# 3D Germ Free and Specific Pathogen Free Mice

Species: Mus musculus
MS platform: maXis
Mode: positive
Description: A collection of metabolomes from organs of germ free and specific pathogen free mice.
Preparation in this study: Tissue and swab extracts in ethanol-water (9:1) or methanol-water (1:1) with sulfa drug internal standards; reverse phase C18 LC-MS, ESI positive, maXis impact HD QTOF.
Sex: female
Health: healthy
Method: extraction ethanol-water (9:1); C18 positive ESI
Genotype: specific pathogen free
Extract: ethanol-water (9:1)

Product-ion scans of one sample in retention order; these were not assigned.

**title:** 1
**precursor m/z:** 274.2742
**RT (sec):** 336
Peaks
- 274.277 | 100,
- 256.262 | 23,
- 95.090 | 16,
- 106.093 | 16,
- 125.073 | 14,
- 264.127 | 14,
- 102.098 | 13,
- 232.115 | 13,
- 231.147 | 12,
- 136.935 | 12,
- 116.966 | 12,
- 88.090 | 11,
- 143.916 | 11,
- 138.950 | 11,
- 178.873 | 11,
- 191.130 | 11,
- 256.224 | 11,
- 118.956 | 10
END

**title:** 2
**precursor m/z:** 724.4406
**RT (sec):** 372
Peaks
- 437.192 | 100,
- 438.196 | 60,
- 453.168 | 22,
- 373.419 | 16,
- 663.009 | 14,
- 307.226 | 14,
- 386.105 | 12,
- 431.066 | 12,
- 384.326 | 12,
- 488.772 | 12,
- 329.157 | 12,
- 441.951 | 12,
- 74.951 | 11,
- 278.868 | 11,
- 458.055 | 11,
- 357.005 | 11,
- 484.159 | 11,
- 696.376 | 11
END

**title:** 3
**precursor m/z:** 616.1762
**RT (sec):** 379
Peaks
- 616.178 | 100,
- 557.167 | 34,
- 558.164 | 26,
- 614.176 | 13,
- 559.173 | 9,
- 555.174 | 9,
- 146.097 | 7,
- 120.970 | 7,
- 398.035 | 7,
- 508.816 | 6,
- 522.738 | 6,
- 416.800 | 6,
- 460.475 | 6,
- 196.081 | 5,
- 102.095 | 5,
- 323.259 | 5,
- 556.067 | 5,
- 263.143 | 5
END

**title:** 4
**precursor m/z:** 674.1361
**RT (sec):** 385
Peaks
- 616.176 | 100,
- 617.180 | 51,
- 521.140 | 15,
- 656.166 | 14,
- 618.183 | 12,
- 614.177 | 9,
- 596.159 | 7,
- 522.135 | 6,
- 557.158 | 6,
- 638.154 | 5,
- 657.169 | 5,
- 639.377 | 5,
- 616.279 | 5,
- 617.255 | 5,
- 429.154 | 5,
- 648.194 | 5,
- 499.149 | 4,
- 97.069 | 4
END

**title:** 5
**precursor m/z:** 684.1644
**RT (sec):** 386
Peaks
- 656.167 | 100,
- 594.169 | 64,
- 521.139 | 34,
- 657.173 | 32,
- 522.138 | 27,
- 498.152 | 22,
- 612.174 | 21,
- 539.149 | 21,
- 613.173 | 20,
- 595.170 | 18,
- 592.176 | 15,
- 519.248 | 15,
- 582.175 | 14,
- 658.179 | 14,
- 574.193 | 11,
- 656.250 | 11,
- 195.113 | 11,
- 375.223 | 11
END

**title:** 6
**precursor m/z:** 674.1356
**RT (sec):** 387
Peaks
- 616.177 | 100,
- 617.182 | 43,
- 656.166 | 17,
- 594.171 | 15,
- 521.139 | 11,
- 657.170 | 9,
- 557.159 | 8,
- 618.174 | 7,
- 615.187 | 7,
- 616.239 | 7,
- 614.182 | 6,
- 616.313 | 6,
- 634.194 | 5,
- 619.179 | 5,
- 616.745 | 5,
- 658.160 | 5,
- 557.257 | 5,
- 632.154 | 4
END

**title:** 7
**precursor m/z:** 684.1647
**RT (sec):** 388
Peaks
- 521.141 | 100,
- 656.164 | 95,
- 657.170 | 69,
- 594.172 | 59,
- 522.144 | 32,
- 539.147 | 32,
- 658.170 | 18,
- 596.174 | 18,
- 595.173 | 17,
- 612.179 | 17,
- 358.163 | 17,
- 184.076 | 17,
- 179.065 | 16,
- 626.158 | 16,
- 498.151 | 16,
- 639.151 | 16,
- 249.155 | 15,
- 519.151 | 15
END

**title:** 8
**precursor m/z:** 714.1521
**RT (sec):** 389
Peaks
- 616.176 | 100,
- 617.174 | 17,
- 176.161 | 15,
- 225.889 | 15,
- 576.901 | 14,
- 418.095 | 13,
- 492.978 | 13,
- 407.221 | 13,
- 609.344 | 13,
- 646.155 | 13,
- 419.111 | 12,
- 361.270 | 12,
- 403.247 | 12,
- 121.943 | 11,
- 265.113 | 11,
- 609.138 | 11,
- 613.236 | 11,
- 634.215 | 11
END

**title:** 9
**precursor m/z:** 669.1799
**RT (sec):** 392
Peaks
- 616.175 | 100,
- 617.179 | 31,
- 618.182 | 22,
- 614.180 | 21,
- 616.415 | 9,
- 615.660 | 9,
- 104.110 | 8,
- 440.394 | 8,
- 615.300 | 7,
- 610.202 | 7,
- 367.066 | 7,
- 310.135 | 7,
- 327.202 | 7,
- 505.243 | 7,
- 437.050 | 6,
- 638.148 | 6,
- 589.391 | 6,
- 335.248 | 6
END

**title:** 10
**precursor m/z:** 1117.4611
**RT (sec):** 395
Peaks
- 616.177 | 100,
- 617.178 | 52,
- 614.177 | 12,
- 618.179 | 12,
- 1117.452 | 10,
- 658.202 | 7,
- 742.962 | 5,
- 403.255 | 5,
- 521.375 | 5,
- 541.255 | 5,
- 616.285 | 5,
- 312.981 | 4,
- 442.064 | 4,
- 601.801 | 4,
- 619.181 | 4,
- 957.188 | 4,
- 546.258 | 4,
- 548.266 | 4
END

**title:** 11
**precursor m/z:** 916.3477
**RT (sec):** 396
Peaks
- 656.171 | 100,
- 657.173 | 84,
- 616.175 | 68,
- 916.347 | 34,
- 617.176 | 33,
- 521.140 | 27,
- 540.164 | 20,
- 639.161 | 20,
- 580.066 | 18,
- 657.325 | 18,
- 914.592 | 18,
- 655.172 | 17,
- 594.162 | 17,
- 592.600 | 16,
- 629.653 | 16,
- 498.137 | 15,
- 659.195 | 15,
- 205.044 | 14
END

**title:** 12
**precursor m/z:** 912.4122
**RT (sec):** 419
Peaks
- 616.178 | 100,
- 617.187 | 37,
- 618.192 | 16,
- 634.204 | 16,
- 614.175 | 15,
- 618.821 | 10,
- 614.886 | 8,
- 104.110 | 8,
- 438.302 | 8,
- 908.105 | 8,
- 505.981 | 8,
- 545.328 | 8,
- 615.177 | 8,
- 619.192 | 8,
- 490.338 | 7,
- 700.695 | 7,
- 617.275 | 7,
- 734.264 | 7
END

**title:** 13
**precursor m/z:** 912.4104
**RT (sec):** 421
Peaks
- 616.179 | 100,
- 617.180 | 68,
- 618.179 | 19,
- 617.258 | 17,
- 341.203 | 13,
- 615.083 | 13,
- 864.140 | 13,
- 246.864 | 12,
- 516.227 | 12,
- 527.803 | 12,
- 557.285 | 11,
- 902.190 | 11,
- 576.734 | 11,
- 889.244 | 11,
- 146.956 | 11,
- 341.305 | 11,
- 435.344 | 11,
- 298.127 | 10
END

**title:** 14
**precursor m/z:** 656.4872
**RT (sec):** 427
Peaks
- 616.174 | 100,
- 617.180 | 34,
- 618.189 | 16,
- 557.161 | 13,
- 101.095 | 12,
- 384.899 | 10,
- 611.528 | 10,
- 164.927 | 10,
- 322.098 | 9,
- 184.070 | 9,
- 142.026 | 9,
- 186.071 | 9,
- 467.204 | 9,
- 81.034 | 8,
- 531.357 | 8,
- 244.138 | 8,
- 419.237 | 8,
- 190.117 | 8
END

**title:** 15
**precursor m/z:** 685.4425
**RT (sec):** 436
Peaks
- 365.205 | 100,
- 365.135 | 44,
- 184.070 | 19,
- 363.249 | 18,
- 366.209 | 18,
- 367.227 | 16,
- 341.185 | 16,
- 463.328 | 15,
- 365.263 | 14,
- 366.133 | 14,
- 423.351 | 13,
- 303.236 | 13,
- 335.270 | 13,
- 641.248 | 12,
- 413.260 | 12,
- 464.338 | 12,
- 605.418 | 11,
- 183.066 | 11
END

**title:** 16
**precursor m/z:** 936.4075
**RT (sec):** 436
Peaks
- 616.171 | 100,
- 617.189 | 22,
- 614.180 | 14,
- 618.179 | 11,
- 184.072 | 11,
- 343.223 | 10,
- 406.888 | 9,
- 643.883 | 9,
- 503.190 | 8,
- 164.928 | 8,
- 140.091 | 8,
- 553.823 | 8,
- 244.894 | 7,
- 365.209 | 7,
- 518.126 | 7,
- 554.946 | 7,
- 458.093 | 7,
- 589.416 | 7
END

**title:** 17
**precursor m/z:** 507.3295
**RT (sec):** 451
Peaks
- 507.327 | 100,
- 189.165 | 12,
- 230.106 | 11,
- 293.203 | 11,
- 191.130 | 11,
- 221.039 | 10,
- 362.314 | 10,
- 266.173 | 10,
- 164.933 | 10,
- 167.190 | 10,
- 105.069 | 9,
- 193.125 | 9,
- 402.142 | 9,
- 139.029 | 9,
- 311.264 | 9,
- 505.350 | 9,
- 184.079 | 9,
- 394.265 | 9
END

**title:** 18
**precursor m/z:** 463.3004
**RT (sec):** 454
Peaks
- 463.301 | 100,
- 186.090 | 25,
- 53.026 | 18,
- 392.404 | 18,
- 153.032 | 17,
- 118.086 | 17,
- 237.185 | 17,
- 362.166 | 17,
- 393.223 | 15,
- 197.012 | 15,
- 196.036 | 15,
- 377.193 | 15,
- 127.039 | 14,
- 166.091 | 14,
- 174.984 | 14,
- 305.177 | 14,
- 111.044 | 14,
- 270.177 | 14
END

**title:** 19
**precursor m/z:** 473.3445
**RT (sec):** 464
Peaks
- 473.343 | 100,
- 86.094 | 12,
- 172.142 | 12,
- 253.191 | 12,
- 345.235 | 11,
- 275.192 | 11,
- 211.137 | 10,
- 259.160 | 10,
- 286.959 | 10,
- 184.071 | 10,
- 233.070 | 10,
- 194.096 | 10,
- 214.029 | 10,
- 471.235 | 10,
- 237.139 | 10,
- 111.044 | 10,
- 350.258 | 9,
- 109.072 | 9
END

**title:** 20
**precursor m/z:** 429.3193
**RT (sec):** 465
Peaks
- 429.319 | 100,
- 324.326 | 18,
- 171.937 | 11,
- 80.945 | 10,
- 95.088 | 9,
- 388.159 | 9,
- 315.193 | 9,
- 157.099 | 9,
- 203.181 | 8,
- 309.037 | 8,
- 260.926 | 8,
- 132.100 | 8,
- 135.085 | 8,
- 311.293 | 8,
- 130.091 | 8,
- 337.205 | 8,
- 187.093 | 8,
- 125.000 | 8
END

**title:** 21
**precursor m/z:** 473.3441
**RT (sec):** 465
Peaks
- 473.345 | 100,
- 213.094 | 14,
- 165.124 | 13,
- 125.002 | 13,
- 262.911 | 13,
- 221.193 | 12,
- 305.132 | 12,
- 147.115 | 11,
- 257.113 | 11,
- 131.004 | 11,
- 184.073 | 11,
- 389.123 | 10,
- 282.315 | 9,
- 319.222 | 9,
- 390.308 | 9,
- 411.258 | 9,
- 406.155 | 9,
- 154.136 | 9
END

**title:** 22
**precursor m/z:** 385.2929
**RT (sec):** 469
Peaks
- 385.292 | 100,
- 324.330 | 17,
- 113.119 | 14,
- 169.032 | 12,
- 107.051 | 11,
- 165.109 | 11,
- 296.226 | 11,
- 170.109 | 10,
- 203.147 | 10,
- 325.341 | 10,
- 97.105 | 10,
- 203.093 | 10,
- 105.065 | 9,
- 328.246 | 9,
- 148.120 | 9,
- 251.102 | 9,
- 338.312 | 9,
- 348.308 | 8
END

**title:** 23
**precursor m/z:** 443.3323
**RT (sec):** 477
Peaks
- 443.334 | 100,
- 128.062 | 15,
- 126.055 | 14,
- 142.939 | 13,
- 193.987 | 12,
- 383.278 | 12,
- 424.319 | 12,
- 135.119 | 11,
- 153.088 | 11,
- 385.117 | 11,
- 219.169 | 11,
- 175.115 | 11,
- 314.272 | 11,
- 312.267 | 10,
- 357.140 | 10,
- 290.888 | 10,
- 177.096 | 10,
- 311.116 | 10
END

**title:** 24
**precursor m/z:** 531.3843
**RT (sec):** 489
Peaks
- 531.382 | 100,
- 291.238 | 12,
- 107.090 | 12,
- 235.092 | 12,
- 262.144 | 11,
- 109.076 | 11,
- 151.054 | 10,
- 182.086 | 10,
- 490.289 | 10,
- 133.081 | 10,
- 417.241 | 10,
- 349.269 | 9,
- 367.191 | 9,
- 293.212 | 9,
- 240.117 | 9,
- 140.069 | 8,
- 256.144 | 8,
- 474.147 | 8
END

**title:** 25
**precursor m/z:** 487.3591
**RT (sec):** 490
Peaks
- 487.359 | 100,
- 189.058 | 9,
- 120.084 | 8,
- 330.045 | 7,
- 124.088 | 7,
- 305.246 | 7,
- 201.089 | 7,
- 212.126 | 7,
- 213.143 | 7,
- 313.163 | 6,
- 349.265 | 6,
- 485.393 | 6,
- 246.233 | 6,
- 298.103 | 6,
- 89.061 | 6,
- 344.249 | 6,
- 152.951 | 6,
- 377.192 | 5
END

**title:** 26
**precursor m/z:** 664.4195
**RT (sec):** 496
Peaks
- 184.075 | 100,
- 481.391 | 32,
- 664.416 | 23,
- 233.098 | 16,
- 393.302 | 15,
- 113.138 | 15,
- 341.302 | 14,
- 186.083 | 13,
- 481.427 | 13,
- 228.120 | 13,
- 382.345 | 12,
- 239.127 | 12,
- 275.196 | 12,
- 383.208 | 12,
- 312.197 | 12,
- 489.365 | 12,
- 357.193 | 12,
- 365.160 | 12
END

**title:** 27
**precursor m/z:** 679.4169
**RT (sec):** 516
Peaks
- 679.416 | 100,
- 184.074 | 10,
- 267.123 | 5,
- 323.188 | 4,
- 379.255 | 3,
- 467.281 | 3,
- 538.497 | 3,
- 367.207 | 3,
- 309.187 | 3,
- 528.324 | 3,
- 367.355 | 3,
- 398.312 | 3,
- 311.053 | 3,
- 495.412 | 3,
- 200.034 | 3,
- 337.093 | 3,
- 164.920 | 3,
- 237.004 | 3
END

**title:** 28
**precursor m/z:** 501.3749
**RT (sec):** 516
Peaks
- 501.374 | 100,
- 135.082 | 20,
- 215.182 | 13,
- 112.145 | 13,
- 139.085 | 12,
- 219.104 | 12,
- 301.148 | 11,
- 373.081 | 11,
- 442.177 | 11,
- 457.272 | 10,
- 195.066 | 10,
- 167.066 | 10,
- 199.099 | 10,
- 149.091 | 10,
- 149.129 | 10,
- 284.265 | 10,
- 174.860 | 9,
- 142.952 | 9
END

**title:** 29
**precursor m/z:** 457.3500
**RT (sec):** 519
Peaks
- 457.349 | 100,
- 413.272 | 7,
- 311.291 | 6,
- 455.339 | 5,
- 174.096 | 5,
- 452.236 | 5,
- 393.195 | 5,
- 169.086 | 5,
- 297.116 | 5,
- 99.067 | 5,
- 265.253 | 5,
- 298.076 | 5,
- 180.066 | 5,
- 233.222 | 5,
- 125.073 | 5,
- 443.227 | 5,
- 237.118 | 4,
- 147.076 | 4
END

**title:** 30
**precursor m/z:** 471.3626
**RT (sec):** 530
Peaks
- 471.362 | 100,
- 151.059 | 18,
- 404.249 | 18,
- 210.087 | 17,
- 148.122 | 16,
- 407.381 | 16,
- 174.093 | 15,
- 101.060 | 15,
- 233.037 | 15,
- 326.077 | 15,
- 175.110 | 14,
- 449.155 | 14,
- 409.240 | 14,
- 203.056 | 13,
- 216.026 | 13,
- 135.119 | 13,
- 249.190 | 13,
- 184.887 | 12
END

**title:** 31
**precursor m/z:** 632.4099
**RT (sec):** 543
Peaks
- 632.414 | 100,
- 460.272 | 26,
- 572.387 | 20,
- 351.250 | 18,
- 520.284 | 15,
- 335.151 | 14,
- 385.195 | 13,
- 97.065 | 13,
- 285.264 | 13,
- 373.226 | 13,
- 573.393 | 12,
- 124.099 | 12,
- 361.190 | 12,
- 111.084 | 12,
- 212.131 | 12,
- 278.148 | 12,
- 403.313 | 12,
- 307.199 | 12
END

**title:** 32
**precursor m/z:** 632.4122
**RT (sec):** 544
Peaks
- 632.413 | 100,
- 460.260 | 32,
- 630.400 | 30,
- 327.227 | 21,
- 572.391 | 18,
- 333.282 | 17,
- 540.456 | 15,
- 193.136 | 15,
- 154.062 | 14,
- 335.215 | 14,
- 234.197 | 14,
- 323.956 | 14,
- 427.307 | 14,
- 223.095 | 14,
- 513.327 | 14,
- 468.301 | 13,
- 199.242 | 13,
- 307.153 | 13
END

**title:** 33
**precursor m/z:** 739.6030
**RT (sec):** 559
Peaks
- 381.296 | 100,
- 382.296 | 41,
- 184.074 | 39,
- 736.435 | 23,
- 599.503 | 22,
- 385.207 | 22,
- 274.253 | 19,
- 127.151 | 18,
- 600.497 | 17,
- 153.125 | 16,
- 266.267 | 16,
- 175.118 | 16,
- 180.923 | 16,
- 199.149 | 16,
- 450.206 | 16,
- 597.488 | 16,
- 99.115 | 15,
- 386.268 | 15
END

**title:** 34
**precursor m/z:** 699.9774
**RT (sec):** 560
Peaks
- 184.074 | 100,
- 699.975 | 19,
- 335.200 | 16,
- 166.130 | 15,
- 403.734 | 15,
- 313.274 | 15,
- 86.100 | 15,
- 341.776 | 14,
- 364.177 | 14,
- 186.122 | 14,
- 195.211 | 13,
- 224.010 | 13,
- 360.250 | 13,
- 469.325 | 13,
- 212.972 | 13,
- 341.276 | 13,
- 605.552 | 13,
- 561.442 | 13
END

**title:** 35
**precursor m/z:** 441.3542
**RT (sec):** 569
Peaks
- 441.353 | 100,
- 166.050 | 10,
- 399.213 | 9,
- 162.078 | 9,
- 151.117 | 8,
- 119.084 | 8,
- 149.132 | 8,
- 282.846 | 8,
- 370.985 | 8,
- 423.378 | 8,
- 269.223 | 8,
- 385.183 | 8,
- 255.095 | 8,
- 155.109 | 7,
- 179.070 | 7,
- 159.121 | 7,
- 341.309 | 7,
- 172.119 | 7
END

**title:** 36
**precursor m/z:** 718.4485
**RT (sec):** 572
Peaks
- 184.074 | 100,
- 718.448 | 50,
- 359.259 | 21,
- 520.499 | 18,
- 185.081 | 16,
- 129.057 | 14,
- 716.436 | 14,
- 185.113 | 12,
- 316.151 | 12,
- 606.359 | 12,
- 95.088 | 12,
- 164.007 | 11,
- 193.086 | 11,
- 643.480 | 11,
- 264.276 | 11,
- 691.475 | 11,
- 428.223 | 10,
- 277.252 | 10
END

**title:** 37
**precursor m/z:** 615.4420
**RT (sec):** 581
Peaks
- 615.441 | 100,
- 133.089 | 18,
- 125.101 | 18,
- 163.148 | 18,
- 181.051 | 17,
- 294.196 | 17,
- 586.392 | 16,
- 284.171 | 16,
- 89.061 | 15,
- 177.109 | 15,
- 265.168 | 15,
- 177.133 | 15,
- 407.244 | 15,
- 97.100 | 15,
- 322.208 | 15,
- 503.430 | 15,
- 343.210 | 14,
- 283.049 | 14
END

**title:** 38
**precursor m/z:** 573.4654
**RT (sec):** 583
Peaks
- 571.419 | 100,
- 183.214 | 12,
- 200.166 | 12,
- 134.068 | 12,
- 184.116 | 11,
- 87.045 | 11,
- 420.361 | 11,
- 143.014 | 11,
- 144.073 | 11,
- 300.841 | 11,
- 405.213 | 10,
- 285.083 | 10,
- 93.071 | 10,
- 299.312 | 10,
- 413.304 | 10,
- 133.098 | 10,
- 427.224 | 10,
- 285.180 | 9
END

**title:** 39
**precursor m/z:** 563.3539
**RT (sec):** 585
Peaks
- 560.391 | 100,
- 561.393 | 89,
- 563.349 | 85,
- 448.266 | 50,
- 236.125 | 33,
- 153.090 | 27,
- 181.125 | 27,
- 449.269 | 24,
- 336.139 | 21,
- 276.115 | 20,
- 181.090 | 19,
- 501.391 | 18,
- 179.070 | 18,
- 199.095 | 18,
- 238.132 | 17,
- 388.249 | 16,
- 561.340 | 16,
- 208.133 | 15
END

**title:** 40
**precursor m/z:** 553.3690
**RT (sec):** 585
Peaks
- 236.127 | 100,
- 550.624 | 40,
- 208.134 | 24,
- 181.123 | 20,
- 313.181 | 16,
- 235.113 | 14,
- 252.124 | 11,
- 151.129 | 11,
- 178.127 | 10,
- 301.907 | 10,
- 385.195 | 10,
- 123.115 | 9,
- 551.628 | 9,
- 236.172 | 9,
- 124.087 | 8,
- 209.137 | 8,
- 469.380 | 8,
- 511.256 | 8
END

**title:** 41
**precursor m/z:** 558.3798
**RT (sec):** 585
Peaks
- 236.127 | 100,
- 448.267 | 80,
- 558.374 | 63,
- 181.125 | 59,
- 446.254 | 41,
- 237.132 | 32,
- 334.120 | 30,
- 208.136 | 29,
- 276.117 | 28,
- 177.082 | 28,
- 449.267 | 27,
- 209.115 | 26,
- 199.096 | 20,
- 500.370 | 18,
- 498.362 | 18,
- 182.122 | 17,
- 236.161 | 17,
- 207.136 | 16
END

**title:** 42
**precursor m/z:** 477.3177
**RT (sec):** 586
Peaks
- 477.321 | 100,
- 365.192 | 43,
- 153.057 | 33,
- 475.378 | 25,
- 367.199 | 23,
- 187.188 | 16,
- 431.351 | 16,
- 137.063 | 15,
- 357.144 | 14,
- 305.313 | 14,
- 215.235 | 14,
- 364.818 | 14,
- 201.123 | 13,
- 254.068 | 13,
- 366.197 | 13,
- 253.052 | 13,
- 313.135 | 13,
- 342.272 | 13
END

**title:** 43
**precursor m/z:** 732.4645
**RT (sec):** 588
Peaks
- 184.074 | 100,
- 732.466 | 50,
- 185.079 | 13,
- 730.529 | 11,
- 306.171 | 10,
- 307.172 | 10,
- 672.439 | 10,
- 537.388 | 8,
- 366.186 | 6,
- 257.948 | 6,
- 311.158 | 6,
- 387.295 | 6,
- 147.042 | 6,
- 302.132 | 6,
- 131.072 | 6,
- 201.160 | 6,
- 389.248 | 6,
- 175.130 | 6
END

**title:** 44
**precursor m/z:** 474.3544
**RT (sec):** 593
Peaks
- 474.354 | 100,
- 362.230 | 41,
- 363.234 | 14,
- 153.051 | 11,
- 221.119 | 9,
- 305.169 | 8,
- 471.371 | 7,
- 471.330 | 7,
- 109.067 | 6,
- 156.084 | 6,
- 305.243 | 6,
- 407.136 | 6,
- 431.309 | 6,
- 470.367 | 6,
- 361.443 | 6,
- 155.070 | 5,
- 172.111 | 5,
- 198.084 | 5
END

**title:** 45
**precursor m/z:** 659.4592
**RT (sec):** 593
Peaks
- 659.460 | 100,
- 599.434 | 40,
- 353.206 | 27,
- 577.454 | 20,
- 487.311 | 19,
- 465.330 | 18,
- 547.329 | 17,
- 445.271 | 15,
- 267.119 | 13,
- 601.450 | 13,
- 443.316 | 11,
- 600.443 | 11,
- 223.143 | 11,
- 335.182 | 11,
- 548.327 | 11,
- 381.275 | 11,
- 418.270 | 10,
- 333.145 | 9
END

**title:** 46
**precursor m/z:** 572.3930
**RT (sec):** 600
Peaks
- 572.388 | 100,
- 512.367 | 55,
- 460.261 | 48,
- 249.134 | 35,
- 202.121 | 33,
- 248.130 | 25,
- 400.246 | 23,
- 220.130 | 22,
- 375.300 | 20,
- 569.321 | 19,
- 569.416 | 18,
- 266.137 | 18,
- 250.044 | 17,
- 525.372 | 17,
- 101.098 | 16,
- 149.084 | 16,
- 175.113 | 16,
- 199.068 | 16
END

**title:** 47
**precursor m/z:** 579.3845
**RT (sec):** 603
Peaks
- 579.381 | 100,
- 282.316 | 51,
- 467.257 | 42,
- 325.328 | 30,
- 467.359 | 22,
- 577.369 | 20,
- 91.057 | 20,
- 103.042 | 19,
- 430.390 | 18,
- 559.352 | 17,
- 264.268 | 16,
- 281.170 | 16,
- 308.108 | 15,
- 417.717 | 15,
- 209.077 | 15,
- 238.101 | 15,
- 177.051 | 14,
- 254.283 | 14
END

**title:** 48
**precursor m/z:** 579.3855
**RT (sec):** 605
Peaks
- 579.385 | 100,
- 465.252 | 30,
- 486.433 | 24,
- 254.287 | 23,
- 255.283 | 17,
- 519.381 | 17,
- 150.100 | 16,
- 257.228 | 15,
- 577.374 | 15,
- 257.250 | 15,
- 295.146 | 14,
- 87.048 | 14,
- 211.163 | 14,
- 576.501 | 14,
- 240.981 | 14,
- 265.072 | 14,
- 169.017 | 13,
- 373.020 | 13
END

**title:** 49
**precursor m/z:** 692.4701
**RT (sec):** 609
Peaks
- 184.074 | 100,
- 549.484 | 56,
- 692.470 | 47,
- 690.520 | 25,
- 550.487 | 22,
- 632.437 | 22,
- 123.126 | 19,
- 177.117 | 19,
- 239.237 | 18,
- 436.344 | 18,
- 325.120 | 18,
- 209.082 | 17,
- 211.203 | 16,
- 389.075 | 16,
- 689.517 | 15,
- 649.596 | 15,
- 211.062 | 14,
- 285.167 | 14
END

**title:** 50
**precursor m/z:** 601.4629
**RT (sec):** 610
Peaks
- 601.463 | 100,
- 97.949 | 11,
- 248.779 | 10,
- 307.240 | 9,
- 598.533 | 9,
- 97.104 | 9,
- 599.554 | 9,
- 367.313 | 9,
- 460.389 | 8,
- 401.218 | 8,
- 412.298 | 8,
- 124.079 | 8,
- 133.098 | 7,
- 142.947 | 7,
- 389.263 | 7,
- 541.366 | 7,
- 135.048 | 7,
- 449.720 | 7
END

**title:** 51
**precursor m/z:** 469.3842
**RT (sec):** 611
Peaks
- 469.383 | 100,
- 138.135 | 11,
- 466.531 | 11,
- 217.093 | 10,
- 467.334 | 10,
- 251.101 | 9,
- 350.209 | 9,
- 464.153 | 9,
- 293.167 | 8,
- 330.333 | 8,
- 466.688 | 8,
- 426.394 | 8,
- 467.182 | 8,
- 191.176 | 8,
- 377.346 | 8,
- 389.392 | 7,
- 291.163 | 7,
- 301.282 | 7
END

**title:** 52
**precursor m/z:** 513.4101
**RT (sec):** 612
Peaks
- 513.410 | 100,
- 125.068 | 6,
- 132.100 | 4,
- 511.397 | 4,
- 184.076 | 4,
- 165.113 | 3,
- 207.061 | 3,
- 87.047 | 3,
- 175.117 | 3,
- 434.402 | 3,
- 283.256 | 3,
- 337.946 | 3,
- 294.220 | 3,
- 124.090 | 3,
- 275.106 | 3,
- 326.098 | 3,
- 120.987 | 3,
- 171.798 | 3
END

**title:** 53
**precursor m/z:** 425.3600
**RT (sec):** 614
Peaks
- 425.359 | 100,
- 423.154 | 7,
- 151.110 | 5,
- 149.101 | 5,
- 423.122 | 5,
- 108.092 | 5,
- 277.165 | 5,
- 352.196 | 4,
- 155.077 | 4,
- 320.292 | 4,
- 201.106 | 4,
- 239.121 | 4,
- 223.095 | 4,
- 242.106 | 4,
- 243.062 | 4,
- 247.170 | 4,
- 299.196 | 4,
- 391.349 | 4
END

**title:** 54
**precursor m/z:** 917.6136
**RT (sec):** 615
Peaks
- 527.300 | 100,
- 471.237 | 64,
- 415.177 | 58,
- 581.239 | 50,
- 528.308 | 43,
- 582.237 | 39,
- 637.303 | 35,
- 472.238 | 32,
- 675.360 | 31,
- 676.352 | 30,
- 563.225 | 26,
- 693.357 | 23,
- 749.414 | 21,
- 694.360 | 17,
- 619.293 | 17,
- 473.244 | 16,
- 731.411 | 16,
- 529.303 | 15
END

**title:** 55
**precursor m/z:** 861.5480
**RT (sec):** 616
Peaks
- 527.298 | 100,
- 415.174 | 60,
- 471.235 | 51,
- 581.230 | 35,
- 731.408 | 30,
- 184.074 | 28,
- 861.556 | 24,
- 416.182 | 22,
- 675.349 | 16,
- 149.062 | 15,
- 563.223 | 13,
- 472.238 | 13,
- 529.308 | 12,
- 843.544 | 12,
- 637.297 | 11,
- 787.496 | 11,
- 859.525 | 10,
- 733.419 | 10
END

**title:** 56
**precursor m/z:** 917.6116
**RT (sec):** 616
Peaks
- 471.235 | 100,
- 415.171 | 83,
- 527.298 | 80,
- 581.234 | 54,
- 637.301 | 49,
- 528.302 | 49,
- 619.288 | 41,
- 693.359 | 38,
- 583.360 | 34,
- 563.230 | 30,
- 472.239 | 29,
- 675.350 | 28,
- 732.415 | 27,
- 676.358 | 25,
- 638.293 | 23,
- 750.434 | 23,
- 584.378 | 23,
- 731.405 | 22
END

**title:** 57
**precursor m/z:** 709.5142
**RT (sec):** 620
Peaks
- 607.390 | 100,
- 551.325 | 51,
- 663.454 | 49,
- 664.453 | 45,
- 184.073 | 45,
- 495.263 | 41,
- 552.328 | 27,
- 496.268 | 25,
- 185.077 | 16,
- 608.397 | 16,
- 364.203 | 12,
- 439.204 | 11,
- 417.302 | 11,
- 197.073 | 10,
- 271.259 | 10,
- 497.274 | 10,
- 363.169 | 10,
- 178.105 | 10
END

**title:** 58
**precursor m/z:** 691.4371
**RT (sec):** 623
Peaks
- 688.469 | 100,
- 689.476 | 57,
- 691.436 | 28,
- 251.090 | 24,
- 325.164 | 17,
- 628.458 | 14,
- 629.454 | 13,
- 307.146 | 13,
- 549.488 | 12,
- 688.559 | 11,
- 631.420 | 11,
- 308.145 | 11,
- 347.759 | 11,
- 262.147 | 11,
- 687.449 | 11,
- 95.950 | 9,
- 364.215 | 9,
- 689.056 | 9
END

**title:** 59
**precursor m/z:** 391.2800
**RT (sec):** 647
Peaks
- 134.097 | 100,
- 322.253 | 27,
- 323.258 | 23,
- 116.083 | 16,
- 59.892 | 15,
- 106.072 | 15,
- 118.079 | 15,
- 149.024 | 15,
- 323.301 | 14,
- 333.122 | 14,
- 347.233 | 14,
- 95.088 | 13,
- 200.067 | 13,
- 391.275 | 12,
- 153.130 | 12,
- 288.176 | 12,
- 113.996 | 12,
- 282.223 | 12
END

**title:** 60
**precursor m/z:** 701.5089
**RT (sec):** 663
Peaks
- 184.074 | 100,
- 264.268 | 90,
- 701.503 | 54,
- 265.270 | 30,
- 252.270 | 19,
- 520.506 | 18,
- 521.509 | 16,
- 589.385 | 12,
- 282.279 | 11,
- 682.669 | 9,
- 207.101 | 9,
- 371.173 | 9,
- 202.001 | 9,
- 222.149 | 8,
- 123.038 | 8,
- 633.424 | 8,
- 332.230 | 8,
- 166.140 | 8
END

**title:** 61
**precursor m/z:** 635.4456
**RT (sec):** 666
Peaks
- 635.448 | 100,
- 633.433 | 34,
- 523.323 | 15,
- 312.375 | 14,
- 409.179 | 12,
- 141.052 | 12,
- 590.322 | 11,
- 233.224 | 11,
- 101.051 | 11,
- 331.129 | 11,
- 278.154 | 11,
- 351.169 | 11,
- 518.667 | 10,
- 162.998 | 10,
- 632.508 | 10,
- 184.888 | 10,
- 294.281 | 10,
- 206.092 | 10
END

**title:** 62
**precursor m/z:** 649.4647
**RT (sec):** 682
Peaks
- 649.464 | 100,
- 647.450 | 38,
- 537.338 | 16,
- 535.320 | 15,
- 211.061 | 11,
- 646.540 | 9,
- 456.347 | 8,
- 477.333 | 8,
- 589.440 | 8,
- 590.445 | 7,
- 171.026 | 7,
- 133.076 | 7,
- 267.121 | 7,
- 425.292 | 7,
- 646.414 | 6,
- 232.094 | 6,
- 199.113 | 6,
- 319.223 | 6
END

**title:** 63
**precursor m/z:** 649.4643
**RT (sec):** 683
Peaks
- 649.462 | 100,
- 647.450 | 29,
- 537.334 | 21,
- 213.076 | 14,
- 535.326 | 12,
- 539.351 | 11,
- 538.338 | 10,
- 589.448 | 8,
- 533.505 | 7,
- 646.456 | 7,
- 421.280 | 7,
- 229.073 | 7,
- 286.143 | 7,
- 211.065 | 6,
- 257.113 | 6,
- 258.137 | 6,
- 277.870 | 6,
- 247.114 | 6
END

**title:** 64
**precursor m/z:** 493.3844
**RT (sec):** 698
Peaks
- 493.386 | 100,
- 381.258 | 55,
- 491.291 | 21,
- 491.332 | 15,
- 382.263 | 13,
- 231.102 | 13,
- 413.332 | 13,
- 269.141 | 13,
- 362.275 | 13,
- 219.051 | 13,
- 247.207 | 13,
- 351.222 | 13,
- 151.149 | 12,
- 83.089 | 12,
- 193.086 | 12,
- 191.179 | 12,
- 277.221 | 11,
- 445.295 | 11
END

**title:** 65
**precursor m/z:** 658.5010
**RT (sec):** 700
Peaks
- 658.498 | 100,
- 656.484 | 88,
- 545.360 | 51,
- 546.373 | 37,
- 544.365 | 28,
- 433.273 | 21,
- 432.233 | 20,
- 318.208 | 16,
- 234.164 | 16,
- 589.533 | 15,
- 137.112 | 15,
- 106.954 | 15,
- 237.148 | 15,
- 655.485 | 14,
- 242.864 | 14,
- 89.059 | 14,
- 264.127 | 13,
- 226.086 | 13
END

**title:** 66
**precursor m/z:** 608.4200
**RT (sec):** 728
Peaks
- 608.423 | 100,
- 282.315 | 19,
- 283.312 | 18,
- 605.452 | 13,
- 296.325 | 11,
- 538.589 | 11,
- 382.295 | 11,
- 124.086 | 9,
- 349.288 | 9,
- 604.511 | 9,
- 573.536 | 9,
- 341.203 | 9,
- 301.170 | 9,
- 523.597 | 9,
- 399.337 | 8,
- 221.152 | 8,
- 112.075 | 8,
- 333.188 | 8
END

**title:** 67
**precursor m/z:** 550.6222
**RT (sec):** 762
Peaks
- 550.627 | 100,
- 299.057 | 16,
- 270.283 | 16,
- 71.016 | 16,
- 139.087 | 13,
- 481.254 | 13,
- 125.112 | 13,
- 400.150 | 13,
- 244.918 | 13,
- 132.985 | 12,
- 184.977 | 12,
- 307.200 | 12,
- 203.064 | 12,
- 365.197 | 12,
- 393.225 | 12,
- 158.960 | 12,
- 548.409 | 11,
- 355.147 | 11
END

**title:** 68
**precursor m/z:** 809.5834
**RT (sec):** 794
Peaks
- 184.074 | 100,
- 625.516 | 18,
- 264.268 | 11,
- 623.494 | 10,
- 146.983 | 10,
- 186.078 | 9,
- 630.620 | 6,
- 806.557 | 6,
- 208.000 | 6,
- 185.077 | 6,
- 626.519 | 5,
- 809.590 | 5,
- 792.667 | 4,
- 747.475 | 4,
- 158.967 | 4,
- 805.555 | 3,
- 267.205 | 3,
- 806.503 | 3
END
